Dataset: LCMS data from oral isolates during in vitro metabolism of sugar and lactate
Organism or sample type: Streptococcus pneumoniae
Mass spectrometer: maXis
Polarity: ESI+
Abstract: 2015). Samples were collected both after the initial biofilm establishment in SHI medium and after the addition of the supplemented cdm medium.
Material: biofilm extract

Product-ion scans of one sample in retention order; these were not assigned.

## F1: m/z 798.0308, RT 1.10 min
175.085,100
622.028,31
176.090,31
157.075,31
158.065,24
643.991,11
623.024,9
130.070,8
644.027,8
573.964,8
705.985,7
280.936,7
477.995,7
105.961,7
175.041,7
487.879,7
659.964,6
123.996,6
118.065,6
177.008,6
589.260,6
584.882,6

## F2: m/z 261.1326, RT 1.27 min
239.023,100
213.077,97
165.002,83
221.899,81
258.976,74
259.047,72
143.885,67
188.894,65
174.988,64
246.062,64
150.020,61
222.902,57
207.177,54
218.932,52

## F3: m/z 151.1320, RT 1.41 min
135.104,100
134.096,27
151.131,26
120.081,13
132.005,13
122.093,13
136.106,12
137.107,8
143.020,8
106.063,7
110.976,7
107.057,7
124.107,6
103.051,6
123.010,6
109.995,6
118.061,6
104.025,6
119.071,6
135.000,6
148.112,5
111.010,5

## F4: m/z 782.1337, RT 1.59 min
144.079,100
622.029,35
161.105,28
145.083,10
623.032,10
238.909,5
146.090,4
686.135,4
162.109,4
742.957,4
232.059,4
370.943,4
440.113,4
705.982,4
754.534,4
764.924,4
626.209,4
778.935,4
132.077,3
554.952,3
644.019,3
739.960,3

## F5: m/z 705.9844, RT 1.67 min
644.005,100
705.980,50
645.023,27
602.015,24
622.029,19
582.007,14
520.019,14
465.954,13
383.267,13
444.919,13
521.924,12
535.961,12
410.937,11
431.823,11
396.993,11
470.450,11
603.029,11
544.895,11
329.010,10
518.012,10
530.176,10
639.038,10

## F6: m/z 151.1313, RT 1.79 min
135.102,100
134.096,35
151.129,24
136.106,12
120.079,8
133.003,8
107.082,8
132.001,7
131.027,7
94.066,6
119.075,6
106.065,6
130.977,6
149.093,6
105.053,5
91.052,5
106.004,5
148.113,5
128.015,3
148.132,3
134.178,3
135.162,3

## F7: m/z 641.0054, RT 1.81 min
641.004,100
414.957,24
556.970,23
602.023,22
455.994,20
319.030,19
619.965,19
407.418,18
562.970,18
335.088,17
501.219,17
506.517,17
544.663,17
556.008,17
440.088,16
599.010,16
380.044,16
349.953,15
480.989,15
634.855,15
155.009,14
581.282,14

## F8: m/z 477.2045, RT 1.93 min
299.091,100
283.105,64
281.081,49
317.098,42
253.083,28
477.198,25
282.081,24
300.097,23
271.095,23
284.110,21
219.109,16
235.069,13
300.121,12
279.060,11
289.103,11
318.099,11
273.106,10
435.533,10
289.056,10
301.098,9
271.047,9
272.035,9

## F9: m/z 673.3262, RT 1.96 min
299.090,100
477.200,97
281.080,92
317.099,65
495.212,57
478.201,35
300.093,23
271.097,22
496.213,17
318.106,16
301.096,11
479.209,10
498.221,8
378.165,8
282.083,7
235.077,7
477.978,7
254.086,7
289.103,6
478.020,6
146.056,6
280.102,6

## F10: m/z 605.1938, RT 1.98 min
317.077,100
345.075,89
335.090,88
280.093,83
410.153,44
299.071,39
363.088,38
410.654,33
378.156,27
261.124,20
253.994,20
559.184,19
282.091,17
346.076,16
336.093,15
363.040,15
318.081,14
364.086,14
283.105,14
379.160,14
518.098,14
289.060,13

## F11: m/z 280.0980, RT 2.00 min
280.095,100
261.122,61
219.108,32
177.064,25
201.045,23
216.099,23
259.124,23
193.019,23
107.049,21
211.036,21
204.977,21
207.028,21
237.181,21
147.005,20
176.006,20
220.121,20
147.044,20
209.124,20
233.058,20
236.002,20
197.055,19
235.071,19

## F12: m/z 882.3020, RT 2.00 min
622.177,100
361.046,89
380.075,70
362.063,58
333.055,30
576.159,25
623.183,25
335.087,22
577.156,17
315.047,15
575.160,15
834.262,15
299.069,14
559.209,14
359.060,13
363.065,13
381.076,13
423.052,12
489.688,12
624.190,12
656.473,12
621.176,12

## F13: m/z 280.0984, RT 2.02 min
280.095,100
261.125,28
219.107,19
193.024,13
211.033,12
136.077,12
98.059,11
119.048,11
107.047,11
215.118,11
223.004,10
241.035,9
126.023,9
168.973,8
169.006,8
108.054,7
233.064,7
265.098,7
165.023,7
243.110,7
249.109,7
154.074,7

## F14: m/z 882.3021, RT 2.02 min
380.074,100
361.047,92
362.056,85
622.180,84
333.053,44
575.158,36
621.162,23
623.177,22
576.166,21
315.043,20
363.065,20
317.079,19
578.163,15
299.068,14
579.159,14
624.184,13
382.084,13
335.100,12
611.639,12
625.159,12
334.051,11
345.039,11

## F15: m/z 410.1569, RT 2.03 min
280.095,100
317.079,21
299.069,14
335.086,13
155.083,11
107.051,10
261.124,9
136.081,8
262.122,8
329.099,8
342.237,7
282.108,7
300.065,7
341.232,6
154.081,6
147.046,6
156.087,6
393.169,6
155.049,6
323.295,6
244.062,6
279.094,6

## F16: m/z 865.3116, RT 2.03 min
345.075,100
605.190,95
363.086,79
335.089,58
606.192,47
559.178,37
299.069,33
346.078,32
364.092,31
317.078,24
607.193,18
347.076,17
300.073,15
336.093,14
343.054,13
608.203,12
337.095,12
367.084,11
560.189,11
603.171,11
362.076,11
407.073,11

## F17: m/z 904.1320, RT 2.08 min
644.008,100
645.008,30
283.103,13
284.107,10
645.995,7
622.026,6
706.961,4
384.184,4
467.972,4
281.108,4
580.424,4
369.121,4
405.000,4
602.098,4
705.977,4
611.127,4
513.037,4
383.914,3
624.890,3
655.963,3
389.099,3
644.741,3

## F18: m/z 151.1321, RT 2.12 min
135.104,100
134.095,33
151.130,33
107.057,11
136.106,11
132.005,10
149.056,10
120.078,9
117.061,9
133.086,9
129.017,9
110.007,8
118.051,8
148.112,8
98.961,8
136.134,4
122.115,4
136.987,4

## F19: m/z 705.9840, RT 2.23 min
644.011,100
602.017,39
705.980,34
622.017,19
646.023,19
645.017,15
657.380,14
691.013,13
330.998,12
657.886,11
697.011,11
500.991,11
581.994,11
689.533,11
680.813,11
301.072,10
637.983,10
604.023,10
647.027,10
330.930,10
519.018,9
603.022,9

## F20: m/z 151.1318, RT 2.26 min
135.104,100
134.096,51
151.130,43
136.108,23
132.005,22
90.973,13
115.055,12
120.079,12
136.041,9
110.008,8
133.010,8

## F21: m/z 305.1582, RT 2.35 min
305.157,100
209.873,11
237.089,10
276.891,9
122.085,9
136.971,8
248.102,8
180.922,8
269.020,7
191.146,7
263.903,7
221.878,7
295.891,7
255.117,6
188.932,6
199.063,6
249.122,6
287.236,5
220.088,5
266.984,5

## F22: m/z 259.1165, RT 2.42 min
259.114,100
234.098,11
217.960,9
203.113,8
177.989,8
239.042,8
143.995,8
97.040,7
212.116,7
257.240,7
157.050,7
217.037,7
254.957,7
145.897,7
200.137,7
235.022,7
132.009,7
219.162,7
241.092,7
257.109,6
163.060,6
174.990,6

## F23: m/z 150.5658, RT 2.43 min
135.104,100
134.096,27
132.001,18
120.079,10
110.978,9
149.054,9
108.071,9
117.041,8
121.051,8
131.045,7
136.106,7
116.969,7
104.050,7
137.115,6
124.016,5
121.086,5
137.045,4
148.978,4
131.103,4

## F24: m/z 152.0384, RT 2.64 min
150.127,100
135.104,44
136.107,23
134.095,22
143.034,11
132.003,7
119.028,7
120.959,5
122.098,5
140.173,5
113.104,4
120.081,4
106.067,4
150.018,3
137.991,3
138.960,3
135.902,3

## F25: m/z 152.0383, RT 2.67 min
135.103,100
150.127,98
136.111,31
134.095,24
120.080,14
106.065,12
146.049,10
131.037,9
150.091,8
126.030,8
110.008,7
130.050,7
113.967,6
107.077,6
132.002,6
117.936,6
139.021,4
134.940,3
128.015,3

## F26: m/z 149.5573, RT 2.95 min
135.104,100
134.097,63
136.107,31
120.081,17
106.992,11
134.004,11
118.065,11
110.974,11
106.063,10
122.038,10
134.059,10
128.965,10
122.021,10
122.100,9
103.053,9
105.033,9
127.002,8
100.949,8
121.086,8
130.066,8
132.001,8
110.010,7

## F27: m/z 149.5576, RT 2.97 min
135.104,100
134.095,30
132.002,20
136.104,16
135.010,10
110.012,10
118.061,10
134.063,10
124.005,10
104.007,9
120.083,9
122.056,9
88.017,9
112.960,8
108.083,7
121.093,7
116.967,6
109.989,6
128.024,6
131.048,5
91.054,5
110.974,5

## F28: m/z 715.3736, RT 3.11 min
313.106,100
505.231,95
295.095,65
331.117,60
523.243,42
506.236,24
524.248,21
314.110,14
296.099,9
507.240,9
267.098,8
332.123,6
315.112,6
297.102,5
303.124,5
525.249,4
477.229,4
285.112,3
505.341,3
495.251,2
286.117,2
508.227,2

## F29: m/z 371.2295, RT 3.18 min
349.002,100
318.994,93
133.085,78
371.229,76
313.949,56
285.952,52
289.138,52
328.994,52
369.331,52
300.993,51
154.069,50
228.881,49
232.924,49
341.228,47
266.909,45
338.950,45
329.263,43
339.004,43
129.993,43
267.986,43
177.114,42
144.005,41

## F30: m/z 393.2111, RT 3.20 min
393.209,100
360.013,10
149.015,7
328.994,6
352.781,6
307.990,6
342.208,6
362.051,6
249.093,5
250.062,5
308.015,5
338.053,5
138.993,5
176.030,5
339.815,5
305.119,5
121.034,5
204.912,5
256.934,5
356.897,5
377.952,5
333.029,5

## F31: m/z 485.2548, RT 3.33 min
485.250,100
483.254,54
352.157,18
293.126,16
211.144,16
465.243,15
276.139,10
275.110,10
372.165,10
162.031,10
233.127,7
410.236,6
189.058,6
183.148,5
255.108,5
256.110,5
466.248,5
166.122,5
273.119,5
231.072,5
247.121,5
250.121,5

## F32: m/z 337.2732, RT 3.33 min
313.104,100
331.116,67
285.111,38
295.095,34
267.100,33
249.089,21
296.099,18
314.109,15
211.141,12
337.270,12
268.100,9
332.117,9
303.120,9
317.089,8
286.116,8
257.130,7
192.006,7
194.143,7
297.123,7
96.100,6
182.010,6
335.252,6

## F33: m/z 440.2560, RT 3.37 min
233.124,100
229.071,23
251.138,15
344.705,9
335.187,9
397.073,8
369.026,8
183.115,8
285.103,8
344.197,8
417.491,8
144.095,7
234.135,7
212.142,7
233.043,7
293.919,7
433.177,7
438.237,7
211.140,6
231.111,6
243.813,6
247.084,6

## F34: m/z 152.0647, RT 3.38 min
150.128,100
135.104,69
134.096,29
120.082,18
121.086,9
136.105,9
137.110,9
94.060,6
92.058,6
117.071,6
147.970,5
129.042,5
135.007,5
106.063,5
132.002,4
129.001,4
106.002,4
134.931,4
149.127,3

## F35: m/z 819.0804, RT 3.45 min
644.010,100
198.050,48
645.006,19
199.055,9
418.952,6
200.058,6
646.014,5
592.076,5
722.975,5
234.129,5
494.394,5
217.965,4
452.127,4
705.993,4
456.105,4
464.525,4
644.110,4
765.464,4
485.934,4
758.941,4
273.952,4
199.122,4

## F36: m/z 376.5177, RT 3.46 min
216.088,100
345.131,28
217.089,19
166.071,18
319.016,14
277.998,14
316.037,13
361.110,13
353.068,12
213.179,12
359.021,12
296.089,12
142.991,11
156.032,11
331.064,11
229.915,11
292.923,10
351.120,10
150.020,10
265.094,10
317.149,10
174.925,10

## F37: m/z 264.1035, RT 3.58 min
264.101,100
199.064,12
245.129,11
125.069,8
142.039,7
218.073,7
138.057,7
262.104,7
169.053,5
151.047,5
163.050,5
154.000,5
160.056,5
189.050,5
159.015,4
162.045,4
146.051,4
184.113,4
190.072,4
114.071,4
246.076,4
156.039,4

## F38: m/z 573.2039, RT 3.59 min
329.080,100
283.074,67
301.086,59
347.092,58
348.093,53
319.097,43
330.083,30
302.083,23
303.089,11
284.077,10
210.959,10
300.730,10
212.917,10
393.982,10
314.108,9
328.278,9
320.086,9
245.131,9
238.833,8
327.219,8
285.065,8
331.086,8

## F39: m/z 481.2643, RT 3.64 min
481.260,100
170.997,14
451.540,13
285.124,12
371.802,12
427.850,11
192.019,11
437.833,11
369.140,9
313.829,9
375.947,9
453.546,9
477.987,8
261.893,8
390.093,8
452.047,8
326.999,7
399.969,7
405.008,7
287.897,7
473.914,7
407.202,7

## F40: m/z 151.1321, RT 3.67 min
135.103,100
151.131,57
132.003,36
120.082,36
134.097,32
122.093,14
110.026,13
121.085,13
136.106,12
119.051,11
105.073,7
134.149,5
135.150,5

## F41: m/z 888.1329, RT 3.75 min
644.010,100
267.108,33
645.011,24
646.015,8
352.071,6
397.068,5
522.119,4
455.735,4
647.144,4
302.087,4
223.101,4
401.053,4
717.664,3
341.060,3
456.530,3
642.197,3
395.975,3
602.017,3
646.997,3
405.108,3
423.125,3
530.933,3

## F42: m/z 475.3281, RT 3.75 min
475.324,100
218.053,13
267.110,10
319.089,10
188.913,10
283.076,9
453.034,9
245.128,9
270.929,9
233.087,8
284.084,8
452.548,8
269.944,8
158.062,8
140.954,8
189.115,8
351.100,8
456.284,8
228.096,7
414.272,7
241.027,7
268.990,7

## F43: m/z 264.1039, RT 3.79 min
264.100,100
245.128,15
199.062,9
136.009,6
169.058,6
120.080,6
154.073,5
160.053,5
98.057,5
217.135,4
228.074,4
200.058,4
230.049,3
141.044,3
173.046,3
115.041,3
134.989,3
151.046,3
134.011,3
137.074,3
208.061,3
213.079,3

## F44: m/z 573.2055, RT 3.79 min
329.080,100
283.074,67
347.090,56
301.085,45
319.094,33
284.076,17
330.084,12
452.554,11
327.228,9
528.201,9
527.199,9
302.089,9
348.093,8
285.082,7
313.108,6
393.970,5
320.096,5
321.099,5
345.056,5
314.094,5
453.057,4
325.058,4

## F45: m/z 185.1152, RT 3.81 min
160.052,100
169.056,47
185.113,47
151.045,40
141.958,24
183.091,23
142.042,22
120.048,18
101.951,18
128.042,11
137.048,10
127.015,10
124.047,10
142.963,10
129.050,10
130.067,9
132.998,9
146.051,9
159.012,9
161.969,9
113.963,9
143.996,9

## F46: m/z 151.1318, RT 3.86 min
135.104,100
134.096,41
120.081,30
136.106,24
151.131,21
132.003,10
148.105,7
94.060,6
149.054,6
107.068,5
110.093,5
121.082,5
122.093,5
146.025,5
135.980,4

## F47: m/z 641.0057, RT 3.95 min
640.999,100
602.031,30
406.074,27
493.046,26
538.021,24
437.279,21
537.989,21
482.501,20
540.001,20
397.859,20
637.963,18
321.213,17
550.882,17
582.009,16
170.968,16
144.002,16
339.999,16
404.992,15
562.149,15
520.021,14
324.897,14
402.968,14

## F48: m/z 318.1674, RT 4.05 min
318.164,100
315.660,27
162.027,22
130.059,16
273.119,15
168.107,14
298.155,14
248.168,13
278.105,13
236.917,13
265.902,12
316.160,12
289.023,11
281.143,11
154.074,11
270.128,10
171.111,9
233.067,9
97.046,9
229.068,9
224.107,9
301.090,9

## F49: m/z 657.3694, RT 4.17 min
657.365,100
297.124,5
248.933,5
580.424,5
357.924,5
461.981,5
610.797,4
641.003,4
568.836,4
250.937,4
363.063,4
534.912,4
199.074,4
398.903,4
434.238,4
402.880,4
469.100,4
527.938,4
622.035,3
643.000,3
442.300,3
636.953,3

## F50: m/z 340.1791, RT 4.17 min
340.174,100
338.272,13
338.170,10
251.906,9
209.939,9
253.070,9
133.086,8
156.136,8
259.707,8
177.979,8
183.976,8
251.010,8
298.997,8
192.019,8
336.930,8
105.039,7
149.119,7
305.964,7
337.665,7
338.108,7
299.286,7
316.971,7

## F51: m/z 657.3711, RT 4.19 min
657.369,100
543.869,12
310.924,10
550.849,10
559.971,10
577.197,10
412.448,9
276.074,9
602.010,8
543.090,8
338.935,7
503.900,7
634.895,6
341.111,6
566.830,6
566.878,6
579.983,6
654.323,6
655.510,6
305.884,5
618.321,5
498.052,5

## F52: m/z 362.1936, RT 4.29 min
362.190,100
183.149,51
359.681,15
156.142,10
191.083,9
196.134,8
247.109,8
262.083,8
200.858,7
268.971,7
192.925,7
132.884,7
205.128,6
183.177,6
320.960,6
160.047,6
206.931,6
317.954,6
139.007,6
173.101,6
342.241,6
359.987,6

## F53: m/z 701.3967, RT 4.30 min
701.391,100
643.998,14
205.129,10
602.051,9
477.270,8
359.956,7
341.240,7
553.847,7
569.981,7
299.979,7
352.874,6
643.060,6
659.107,6
460.088,6
544.891,5
413.006,5
425.204,5
638.039,5
545.142,5
443.519,5
622.014,5
630.730,5

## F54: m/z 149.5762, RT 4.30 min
135.104,100
134.095,29
136.106,25
106.062,17
132.078,13
120.082,12
134.945,9
94.068,8
109.009,8
118.057,8
127.066,7
93.067,7
119.072,7
133.015,7
138.063,7
97.009,6
122.096,6
132.004,6
136.069,5

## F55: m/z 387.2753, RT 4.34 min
205.129,100
178.120,33
223.138,13
348.083,13
285.083,11
207.140,11
206.130,10
303.100,10
321.108,10
311.040,9
135.033,8
203.113,8
105.033,8
287.965,7
179.122,7
274.895,7
274.027,7
286.093,7
299.079,7
366.109,6
163.994,6
302.805,6

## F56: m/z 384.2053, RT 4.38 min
384.204,100
381.691,20
352.018,11
205.133,10
312.059,10
337.109,9
249.103,9
270.976,9
342.230,9
318.050,8
123.012,8
298.797,8
331.221,8
144.081,8
333.269,8
297.219,8
166.093,7
205.083,7
377.171,7
362.991,7
373.716,7
195.076,6

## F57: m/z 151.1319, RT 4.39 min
135.103,100
134.095,41
151.129,33
120.079,10
132.002,9
110.013,8
136.107,8
146.993,6
146.044,5
109.083,5
136.073,5
133.090,5
124.018,5
123.063,4
134.943,4
145.069,4
112.002,4
122.058,4
108.079,4
106.069,3
92.900,2

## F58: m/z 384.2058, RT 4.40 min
384.201,100
330.101,8
342.016,8
370.028,8
232.123,8
296.199,8
323.127,7
341.019,7
205.129,7
351.019,7
322.142,7
194.993,6
267.928,6
200.075,6
295.138,6
249.062,6
267.094,6
206.136,6
321.049,6
355.943,6
363.033,6
325.913,6

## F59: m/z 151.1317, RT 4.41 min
135.104,100
134.097,32
151.130,26
136.107,24
132.002,13
137.111,10
120.079,9
106.010,7
136.071,6
133.086,6
104.009,6
149.115,5
122.096,5
94.066,5
107.086,5
110.008,5
108.908,5
148.115,4
110.981,4
126.946,3

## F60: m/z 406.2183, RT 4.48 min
406.215,100
232.142,14
166.088,12
266.876,12
360.984,11
403.716,11
333.200,11
343.878,11
404.292,11
328.980,10
359.239,10
349.942,10
102.852,10
210.886,10
273.096,10
391.348,10
333.913,9
380.010,9
158.966,9
403.196,9
219.976,9
341.031,8

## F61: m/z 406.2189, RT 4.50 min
406.214,100
232.961,9
253.986,9
353.024,9
243.056,9
233.940,8
351.906,8
211.144,8
312.899,8
366.111,8
164.994,7
251.089,7
290.157,7
307.240,7
404.244,7
372.974,7
301.874,7
183.107,6
382.255,6
383.120,6
266.938,6
321.202,6

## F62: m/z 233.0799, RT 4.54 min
233.078,100
102.952,9
140.046,7
181.099,7
118.063,7
167.000,7
157.076,6
155.004,6
189.047,6
173.080,6
205.129,6
208.911,5
209.986,4
190.926,4
223.051,4
144.961,4
119.950,4
131.005,3

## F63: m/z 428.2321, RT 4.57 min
428.228,100
425.721,23
353.009,15
178.125,14
295.911,13
210.115,13
144.079,12
179.968,12
292.049,12
188.099,12
366.221,11
385.230,11
426.707,11
220.963,11
207.051,10
303.075,10
230.921,10
322.967,10
205.123,10
295.186,10
321.109,10
339.973,10
